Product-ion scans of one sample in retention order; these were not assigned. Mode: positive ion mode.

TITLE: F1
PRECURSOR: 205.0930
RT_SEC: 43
m/z, rel_int
95.0830, 0.063
114.9666, 0.083
117.0596, 0.075
118.0657, 0.101
125.0055, 0.058
128.9592, 0.076
135.9454, 0.060
136.9522, 0.054
153.9562, 0.100
160.0529, 0.061
161.0820, 0.081
164.0251, 0.061
188.0689, 0.200
205.0923, 1.000
//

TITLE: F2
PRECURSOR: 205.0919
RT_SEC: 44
m/z, rel_int
105.9341, 0.052
113.9642, 0.059
117.0558, 0.071
118.0727, 0.078
119.0058, 0.130
126.0427, 0.071
137.0081, 0.052
139.0530, 0.076
146.0606, 0.174
159.0903, 0.098
160.9100, 0.059
181.9499, 0.130
188.0746, 0.329
205.0914, 1.000
//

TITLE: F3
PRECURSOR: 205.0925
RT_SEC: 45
m/z, rel_int
100.9951, 0.088
114.9685, 0.083
115.0550, 0.110
118.0670, 0.086
119.9512, 0.093
155.0261, 0.065
159.1005, 0.095
159.9698, 0.076
161.0659, 0.155
181.0382, 0.076
181.9514, 0.103
188.0707, 0.332
201.7863, 0.077
205.0916, 1.000
//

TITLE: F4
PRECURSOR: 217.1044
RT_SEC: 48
m/z, rel_int
84.9594, 0.067
102.9691, 0.096
123.0284, 0.091
133.9290, 0.035
138.0984, 0.105
147.9885, 0.067
157.0029, 0.120
175.9763, 0.070
214.0489, 0.111
217.1038, 1.000
//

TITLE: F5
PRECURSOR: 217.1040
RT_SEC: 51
m/z, rel_int
79.0415, 0.156
84.9595, 0.119
100.0826, 0.119
123.0742, 0.085
144.0849, 0.100
150.9680, 0.167
154.0598, 0.063
194.9418, 0.044
217.1032, 1.000
//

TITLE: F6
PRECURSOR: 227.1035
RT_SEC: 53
m/z, rel_int
75.0448, 0.107
97.0995, 0.110
126.0454, 0.130
139.0511, 0.094
149.9906, 0.097
161.0646, 0.230
161.9632, 0.089
174.0763, 0.107
176.9299, 0.082
181.0394, 0.191
181.9530, 0.099
189.0437, 0.158
207.0550, 0.105
227.1037, 1.000
//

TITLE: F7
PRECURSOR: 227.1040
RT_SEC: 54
m/z, rel_int
100.9922, 0.051
102.9686, 0.051
114.9697, 0.054
127.9741, 0.060
131.9743, 0.054
134.0599, 0.067
135.0460, 0.057
148.0578, 0.055
163.0278, 0.152
163.9382, 0.067
189.0417, 0.116
207.0503, 0.185
211.0470, 0.057
227.1044, 1.000
//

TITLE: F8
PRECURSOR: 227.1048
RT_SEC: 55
m/z, rel_int
97.1005, 0.058
97.9681, 0.063
116.9746, 0.070
118.9425, 0.055
153.9561, 0.068
166.9093, 0.053
167.1043, 0.082
168.9428, 0.057
181.0387, 0.115
184.9714, 0.117
189.0362, 0.090
195.0112, 0.072
207.0591, 0.082
227.1030, 1.000
//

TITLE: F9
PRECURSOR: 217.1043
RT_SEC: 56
m/z, rel_int
81.0680, 0.103
93.0695, 0.155
97.0585, 0.100
98.0666, 0.097
170.0886, 0.113
170.1131, 0.106
177.0073, 0.103
181.1552, 0.074
189.9862, 0.065
193.0417, 0.103
202.8120, 0.039
215.0823, 0.087
217.1051, 1.000
//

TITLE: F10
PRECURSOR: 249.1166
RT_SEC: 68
m/z, rel_int
107.0873, 0.076
145.0137, 0.142
152.0569, 0.099
162.0651, 0.102
165.0293, 0.145
173.9972, 0.079
181.0395, 0.054
187.9737, 0.068
207.0576, 0.176
231.0163, 0.074
231.1530, 0.076
233.0678, 0.142
249.1163, 1.000
//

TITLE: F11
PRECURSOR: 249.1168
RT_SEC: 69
m/z, rel_int
81.0690, 0.083
89.9348, 0.056
110.0689, 0.077
163.0262, 0.098
174.0732, 0.044
189.0430, 0.118
197.0517, 0.092
207.0531, 0.118
233.0688, 0.080
249.1161, 1.000
//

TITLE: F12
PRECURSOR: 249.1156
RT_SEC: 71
m/z, rel_int
95.0860, 0.146
119.0003, 0.134
129.0540, 0.126
142.0907, 0.241
161.0672, 0.170
178.9507, 0.115
180.9425, 0.111
181.0380, 0.123
184.9336, 0.134
205.0878, 0.186
207.0524, 0.115
225.0651, 0.111
235.1417, 0.130
249.1153, 1.000
//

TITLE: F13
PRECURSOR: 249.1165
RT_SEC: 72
m/z, rel_int
100.9944, 0.090
107.0876, 0.055
119.0021, 0.051
145.0169, 0.053
148.0589, 0.075
160.9909, 0.060
161.0621, 0.124
196.9399, 0.077
205.0869, 0.047
207.0543, 0.087
225.0591, 0.060
238.0222, 0.062
243.0053, 0.064
249.1172, 1.000
//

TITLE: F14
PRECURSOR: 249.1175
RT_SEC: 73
m/z, rel_int
135.9592, 0.062
145.0172, 0.062
148.0598, 0.055
150.9610, 0.070
161.0646, 0.148
163.0299, 0.047
180.9521, 0.064
180.9724, 0.045
205.0856, 0.154
207.0523, 0.111
210.0783, 0.066
227.1004, 0.100
242.9369, 0.059
249.1176, 1.000
//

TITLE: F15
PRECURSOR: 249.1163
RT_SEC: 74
m/z, rel_int
119.0018, 0.045
126.0460, 0.048
152.0542, 0.041
157.0765, 0.059
163.0275, 0.102
164.9134, 0.035
207.0546, 0.051
225.0677, 0.052
227.1072, 0.084
231.0884, 0.040
234.0733, 0.043
249.1165, 1.000
//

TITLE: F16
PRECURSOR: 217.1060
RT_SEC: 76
m/z, rel_int
87.0459, 0.094
110.9116, 0.101
111.0427, 0.141
111.0800, 0.085
146.9598, 0.123
151.9363, 0.076
155.0553, 0.104
173.0792, 0.390
173.9740, 0.088
176.9841, 0.126
190.9994, 0.072
192.9464, 0.094
217.1044, 1.000
//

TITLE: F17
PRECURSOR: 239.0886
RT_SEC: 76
m/z, rel_int
97.9669, 0.034
104.9847, 0.043
136.9455, 0.071
139.1421, 0.075
147.0160, 0.073
164.8760, 0.075
170.0961, 0.101
179.0789, 0.073
182.9895, 0.064
214.9280, 0.105
220.9971, 0.086
233.9281, 0.045
234.0471, 0.056
239.0899, 1.000
//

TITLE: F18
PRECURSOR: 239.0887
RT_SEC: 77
m/z, rel_int
83.0859, 0.103
89.0618, 0.165
90.9442, 0.106
121.0615, 0.083
123.0434, 0.094
133.1012, 0.071
146.0974, 0.086
181.9490, 0.127
188.9196, 0.080
195.1241, 0.097
196.0429, 0.077
214.9238, 0.068
217.0303, 0.083
239.0870, 1.000
//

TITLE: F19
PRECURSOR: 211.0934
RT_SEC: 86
m/z, rel_int
91.0533, 0.176
93.0630, 0.054
125.1381, 0.162
125.9865, 0.149
141.0671, 0.144
149.1304, 0.144
151.1153, 0.135
166.1240, 0.086
168.9783, 0.086
175.1466, 0.122
178.9205, 0.086
204.9709, 0.099
205.9516, 0.198
211.0971, 1.000
//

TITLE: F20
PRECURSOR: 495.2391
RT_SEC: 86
m/z, rel_int
97.0988, 0.035
113.0538, 0.032
192.9881, 0.039
295.0945, 0.034
297.0694, 0.037
352.0800, 0.034
380.1140, 0.042
393.8664, 0.045
412.1950, 0.036
435.7020, 0.036
437.1028, 0.048
437.2424, 0.103
439.2477, 0.039
495.2385, 1.000
//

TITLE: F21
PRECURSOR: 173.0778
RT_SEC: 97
m/z, rel_int
84.9584, 0.462
87.0794, 0.142
102.9684, 0.233
109.1024, 0.113
130.9655, 0.149
131.9277, 0.080
144.9813, 0.113
149.9374, 0.280
150.0181, 0.233
154.1125, 0.076
155.1011, 0.102
155.9696, 0.218
167.9508, 0.105
173.0781, 1.000
//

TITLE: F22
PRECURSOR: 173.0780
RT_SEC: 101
m/z, rel_int
84.9576, 0.610
102.9694, 0.158
113.9403, 0.149
125.9883, 0.266
131.9342, 0.174
139.9636, 0.129
143.9982, 0.154
145.1260, 0.195
146.9144, 0.162
149.9414, 0.137
150.0193, 0.166
150.0718, 0.191
162.0095, 0.141
173.0801, 1.000
//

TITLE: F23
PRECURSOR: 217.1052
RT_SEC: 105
m/z, rel_int
128.9195, 0.131
133.9256, 0.131
145.9656, 0.154
147.9859, 0.142
153.0000, 0.146
155.0691, 0.131
157.0437, 0.146
175.9613, 0.119
183.1519, 0.115
194.9935, 0.158
195.1508, 0.104
217.1068, 1.000
//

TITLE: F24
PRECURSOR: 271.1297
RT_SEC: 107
m/z, rel_int
115.0104, 0.121
139.0521, 0.114
155.9738, 0.094
158.1009, 0.081
159.1108, 0.097
165.0547, 0.191
180.0896, 0.091
181.0359, 0.171
192.0750, 0.081
225.2120, 0.087
233.0739, 0.094
264.9184, 0.094
269.2446, 0.074
271.1293, 1.000
//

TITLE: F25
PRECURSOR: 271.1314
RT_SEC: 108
m/z, rel_int
82.9567, 0.079
84.9602, 0.107
119.0029, 0.167
137.0280, 0.126
144.0851, 0.095
145.0144, 0.101
150.0499, 0.082
175.0254, 0.120
183.0809, 0.167
200.9215, 0.158
233.0657, 0.104
247.0547, 0.145
251.0830, 0.268
271.1299, 1.000
//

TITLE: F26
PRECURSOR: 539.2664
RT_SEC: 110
m/z, rel_int
103.0373, 0.033
136.0748, 0.026
142.0651, 0.028
177.1081, 0.024
194.9897, 0.028
232.0839, 0.026
275.1048, 0.025
276.1184, 0.051
353.1080, 0.024
381.7808, 0.024
442.7075, 0.024
481.2684, 0.058
482.2565, 0.031
539.2675, 1.000
//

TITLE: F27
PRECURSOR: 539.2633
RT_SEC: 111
m/z, rel_int
133.0805, 0.020
223.1404, 0.020
239.1036, 0.023
250.7742, 0.022
275.1139, 0.022
317.8592, 0.030
403.8298, 0.031
437.8518, 0.020
438.1861, 0.022
449.8502, 0.021
481.2603, 0.103
491.0376, 0.024
496.2549, 0.029
539.2663, 1.000
//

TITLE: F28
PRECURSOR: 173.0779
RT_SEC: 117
m/z, rel_int
84.9605, 1.000
102.9684, 0.096
103.9704, 0.100
120.9798, 0.087
125.9858, 0.117
131.9499, 0.100
136.1195, 0.139
141.8127, 0.048
143.9956, 0.244
149.9392, 0.109
162.0070, 0.209
167.9572, 0.170
173.0812, 0.391
//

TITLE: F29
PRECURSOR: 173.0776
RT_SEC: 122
m/z, rel_int
84.9587, 1.000
102.9704, 0.097
120.9856, 0.050
125.9621, 0.109
127.1108, 0.103
128.9860, 0.127
143.9979, 0.207
148.9740, 0.089
150.0129, 0.248
162.0069, 0.265
173.0771, 0.460
//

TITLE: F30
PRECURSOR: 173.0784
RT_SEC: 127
m/z, rel_int
84.9568, 0.406
102.9708, 0.081
104.9717, 0.078
118.9164, 0.089
125.9850, 0.153
132.0017, 0.111
143.9958, 0.083
149.9625, 0.067
150.0137, 0.303
155.9789, 0.058
159.0809, 0.106
161.0519, 0.089
162.0064, 0.261
173.0791, 1.000
//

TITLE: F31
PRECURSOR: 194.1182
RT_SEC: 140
m/z, rel_int
87.0410, 0.136
135.0413, 0.189
146.9452, 0.153
164.9529, 0.136
164.9712, 0.080
166.9816, 0.086
194.1179, 1.000
//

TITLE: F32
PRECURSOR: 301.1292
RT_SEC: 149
m/z, rel_int
89.0609, 0.515
108.9570, 0.335
116.9616, 0.296
147.0360, 0.947
160.0466, 0.563
160.9900, 0.291
179.0003, 1.000
182.0630, 0.617
203.0008, 0.539
204.0659, 0.335
205.0141, 0.602
235.0884, 0.442
249.0432, 0.563
301.1299, 0.364
//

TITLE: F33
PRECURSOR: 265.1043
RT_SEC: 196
m/z, rel_int
98.9861, 0.052
102.0927, 0.052
120.0824, 0.132
145.0525, 0.094
147.0432, 0.056
157.0636, 0.066
171.1096, 0.073
173.0229, 0.059
193.0548, 0.061
199.1281, 0.069
205.1569, 0.054
243.1466, 0.062
246.1521, 0.080
265.1049, 1.000
//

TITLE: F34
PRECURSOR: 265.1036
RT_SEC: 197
m/z, rel_int
145.0465, 0.051
150.0376, 0.106
150.0664, 0.070
163.0226, 0.074
172.9748, 0.100
192.9737, 0.066
196.9877, 0.066
202.0992, 0.040
207.0974, 0.023
210.9904, 0.102
218.0677, 0.060
246.1427, 0.149
260.8907, 0.068
265.1044, 1.000
//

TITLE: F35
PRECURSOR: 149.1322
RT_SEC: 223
m/z, rel_int
77.0379, 0.127
79.0533, 0.349
83.0860, 0.147
91.0542, 0.131
107.0825, 0.480
122.0169, 0.127
149.1337, 1.000
//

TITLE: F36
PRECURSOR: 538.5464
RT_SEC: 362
m/z, rel_int
89.0787, 0.026
133.1146, 0.036
177.1497, 0.012
283.3235, 1.000
284.3275, 0.165
285.3297, 0.019
311.3603, 0.029
521.5164, 0.033
522.5181, 0.013
538.5461, 0.015
//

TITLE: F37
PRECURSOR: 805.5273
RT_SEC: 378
m/z, rel_int
177.1116, 0.009
227.1983, 0.016
255.2290, 0.011
311.2934, 0.053
312.2953, 0.032
319.1387, 0.011
438.2401, 0.009
495.2414, 0.033
747.5242, 0.041
748.5234, 0.018
801.5789, 0.015
802.5645, 0.010
803.5140, 0.115
805.5275, 1.000
//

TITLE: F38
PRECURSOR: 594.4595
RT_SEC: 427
m/z, rel_int
87.0460, 0.021
89.0584, 0.014
133.0872, 0.022
134.0848, 0.013
135.1172, 0.015
227.1993, 0.073
255.2310, 0.023
310.3141, 0.018
311.2338, 0.015
311.2942, 1.000
312.2971, 0.232
313.2982, 0.019
549.4438, 0.026
594.4572, 0.107
//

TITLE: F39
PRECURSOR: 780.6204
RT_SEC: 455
m/z, rel_int
95.0864, 0.022
133.0845, 0.022
143.1081, 0.060
171.1378, 0.036
199.1707, 0.042
200.1754, 0.025
227.2010, 0.436
228.2030, 0.053
255.2337, 0.070
283.2648, 0.045
311.2942, 0.047
367.3568, 0.151
368.3565, 0.044
780.6212, 1.000
//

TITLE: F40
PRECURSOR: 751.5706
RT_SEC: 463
m/z, rel_int
171.1358, 0.018
197.1162, 0.014
199.1685, 0.102
200.1706, 0.015
227.2001, 1.000
228.2043, 0.118
229.2061, 0.015
255.2307, 0.088
256.2330, 0.012
271.2252, 0.012
283.2637, 0.023
311.2971, 0.016
//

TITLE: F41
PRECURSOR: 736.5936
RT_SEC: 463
m/z, rel_int
117.0881, 0.029
143.1054, 0.125
171.1395, 0.019
199.1700, 0.025
227.1995, 0.467
228.2050, 0.103
255.2322, 0.030
271.2287, 0.020
283.2630, 0.032
311.2945, 0.175
312.2990, 0.057
321.2375, 0.019
367.3562, 0.052
736.5923, 1.000
//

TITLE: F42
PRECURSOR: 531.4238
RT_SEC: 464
m/z, rel_int
95.0856, 0.039
133.0623, 0.030
133.0844, 0.044
143.0154, 0.054
165.2021, 0.033
171.1383, 0.792
173.1429, 0.028
199.1723, 0.117
227.2008, 0.108
255.2331, 1.000
256.2336, 0.113
327.1936, 0.030
511.5029, 0.039
529.4121, 0.031
//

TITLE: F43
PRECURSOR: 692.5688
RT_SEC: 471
m/z, rel_int
121.0976, 0.025
143.1062, 0.052
159.1171, 0.036
171.1407, 0.042
199.1674, 0.057
227.1985, 0.448
228.2051, 0.032
255.2322, 0.034
299.2771, 0.025
311.2932, 0.093
312.2941, 0.039
414.3004, 0.130
552.5336, 0.023
692.5662, 1.000
//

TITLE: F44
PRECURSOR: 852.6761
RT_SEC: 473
m/z, rel_int
89.0593, 0.019
171.1376, 0.994
172.1409, 0.094
199.1714, 0.034
227.1998, 0.251
228.2036, 0.032
255.2325, 0.217
256.2374, 0.037
283.2637, 0.032
303.2194, 0.027
311.2940, 1.000
312.2977, 0.211
808.0126, 0.034
852.6775, 0.942
//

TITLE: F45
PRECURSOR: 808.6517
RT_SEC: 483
m/z, rel_int
101.0608, 0.008
171.1383, 0.073
172.1397, 0.012
199.1690, 0.018
227.2010, 0.204
228.2014, 0.033
255.2317, 0.206
256.2345, 0.035
283.2581, 0.010
309.2781, 0.009
310.2889, 0.012
311.2957, 0.067
312.2962, 0.018
808.6530, 1.000
//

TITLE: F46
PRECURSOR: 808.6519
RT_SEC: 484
m/z, rel_int
171.1372, 0.028
184.0734, 0.012
199.1690, 0.041
200.1748, 0.011
227.2007, 0.224
228.2033, 0.047
255.2327, 0.132
256.2359, 0.037
283.2622, 0.024
309.2763, 0.027
310.2801, 0.010
311.2943, 0.034
806.6460, 0.013
808.6513, 1.000
//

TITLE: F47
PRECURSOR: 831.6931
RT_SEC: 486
m/z, rel_int
264.2689, 0.012
283.2630, 0.951
284.2669, 0.163
285.2687, 0.016
311.2938, 1.000
312.2983, 0.175
313.2998, 0.020
829.5976, 0.016
//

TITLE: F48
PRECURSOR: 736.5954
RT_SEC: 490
m/z, rel_int
199.1702, 0.026
227.2005, 0.964
228.2038, 0.131
229.2057, 0.010
255.2318, 1.000
256.2354, 0.135
257.2389, 0.011
283.2633, 0.028
513.3399, 0.015
541.3734, 0.012
719.5750, 0.012
736.5933, 0.323
//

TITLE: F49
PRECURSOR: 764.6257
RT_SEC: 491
m/z, rel_int
89.0621, 0.010
95.0855, 0.008
101.0606, 0.009
171.1382, 0.031
199.1707, 0.012
227.1989, 0.238
228.2024, 0.022
255.2314, 0.194
256.2361, 0.038
257.2378, 0.008
283.2689, 0.015
311.2942, 0.038
761.5254, 0.014
764.6254, 1.000
//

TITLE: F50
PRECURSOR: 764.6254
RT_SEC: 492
m/z, rel_int
95.0863, 0.008
171.1391, 0.018
199.1700, 0.028
200.1703, 0.010
227.2011, 0.183
228.2065, 0.027
255.2313, 0.155
256.2358, 0.037
283.2697, 0.012
309.2823, 0.020
311.2898, 0.018
760.5228, 0.008
762.6031, 0.009
764.6273, 1.000
//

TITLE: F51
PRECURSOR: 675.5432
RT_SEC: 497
m/z, rel_int
85.1018, 0.013
199.1689, 0.019
227.2007, 1.000
228.2037, 0.124
229.2085, 0.014
255.2320, 0.964
256.2359, 0.133
257.2389, 0.019
283.2643, 0.025
284.2669, 0.015
//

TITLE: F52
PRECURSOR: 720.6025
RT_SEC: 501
m/z, rel_int
159.1091, 0.016
199.1685, 0.059
227.1981, 0.188
228.2021, 0.033
255.2301, 0.204
283.2678, 0.018
299.2564, 0.017
309.2800, 0.033
310.2881, 0.026
311.2935, 0.051
395.3874, 0.035
396.4018, 0.030
577.5229, 0.017
720.6025, 1.000
//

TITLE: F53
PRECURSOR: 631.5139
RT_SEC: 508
m/z, rel_int
199.1677, 0.022
227.2001, 1.000
228.2038, 0.119
255.2311, 0.946
256.2354, 0.149
257.2394, 0.013
283.2622, 0.034
//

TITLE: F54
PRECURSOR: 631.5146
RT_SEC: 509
m/z, rel_int
95.0851, 0.013
199.1685, 0.050
227.2005, 1.000
228.2041, 0.141
229.2075, 0.011
255.2316, 0.995
256.2355, 0.151
283.2620, 0.041
284.2656, 0.012
//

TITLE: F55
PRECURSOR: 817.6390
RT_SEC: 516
m/z, rel_int
95.0842, 0.021
97.1017, 0.023
227.2005, 1.000
228.2051, 0.164
264.2695, 0.022
283.2653, 0.017
309.2783, 0.838
310.2830, 0.169
311.2863, 0.036
335.2973, 0.015
359.2869, 0.014
813.6065, 0.176
814.6105, 0.161
815.6149, 0.065
//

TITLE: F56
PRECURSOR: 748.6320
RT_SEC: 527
m/z, rel_int
171.1371, 0.018
227.2000, 0.316
228.2038, 0.020
255.2314, 0.122
256.2401, 0.027
283.2601, 0.115
284.2674, 0.025
285.2701, 0.014
309.2800, 0.187
310.2821, 0.036
340.3235, 0.018
745.4323, 0.014
746.6162, 0.050
748.6319, 1.000
//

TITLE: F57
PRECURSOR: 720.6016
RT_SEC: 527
m/z, rel_int
85.1027, 0.018
109.1024, 0.020
197.1201, 0.019
199.1349, 0.019
199.1663, 0.018
227.2002, 0.914
228.2059, 0.094
255.2330, 0.771
256.2350, 0.112
283.2635, 1.000
284.2682, 0.211
497.3463, 0.027
703.5723, 0.022
720.5975, 0.410
//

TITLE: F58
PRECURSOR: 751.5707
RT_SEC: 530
m/z, rel_int
227.2011, 0.038
228.2063, 0.015
255.2306, 0.013
283.2656, 0.015
284.2667, 0.005
309.2751, 0.008
310.2808, 0.011
311.2871, 0.005
748.6281, 0.142
749.6320, 0.061
751.5707, 1.000
//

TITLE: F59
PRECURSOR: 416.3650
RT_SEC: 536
m/z, rel_int
121.0655, 0.077
122.0691, 0.036
123.0802, 0.064
150.0668, 0.155
151.0753, 1.000
152.0794, 0.195
161.0589, 0.037
162.0622, 0.036
177.0908, 0.144
191.1062, 0.189
192.1114, 0.037
205.1229, 0.060
206.1218, 0.033
416.3652, 0.835
//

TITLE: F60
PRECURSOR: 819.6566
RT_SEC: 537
m/z, rel_int
95.0854, 0.013
227.2002, 0.326
228.2053, 0.053
255.2319, 1.000
256.2349, 0.152
257.2401, 0.015
283.2634, 0.960
284.2670, 0.156
285.2726, 0.012
299.2614, 0.014
311.2951, 0.347
312.2978, 0.089
415.3462, 0.013
656.6210, 0.012
//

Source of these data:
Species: Homo sapiens
Instrument: maXis
Preparation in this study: Fecal samples extracted with ethanol; C18 reversed-phase UPLC on a Bruker maXis Impact, positive-mode LC-MS/MS.
Study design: Fecal samples from American Gut Project participants, a subset chosen for high or low plant consumption.
Run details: material: feces; method: C18 RP-UPLC, Bruker maXis Impact, positive mode; extract: ethanol
Data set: AGP high/low plant consumption subset
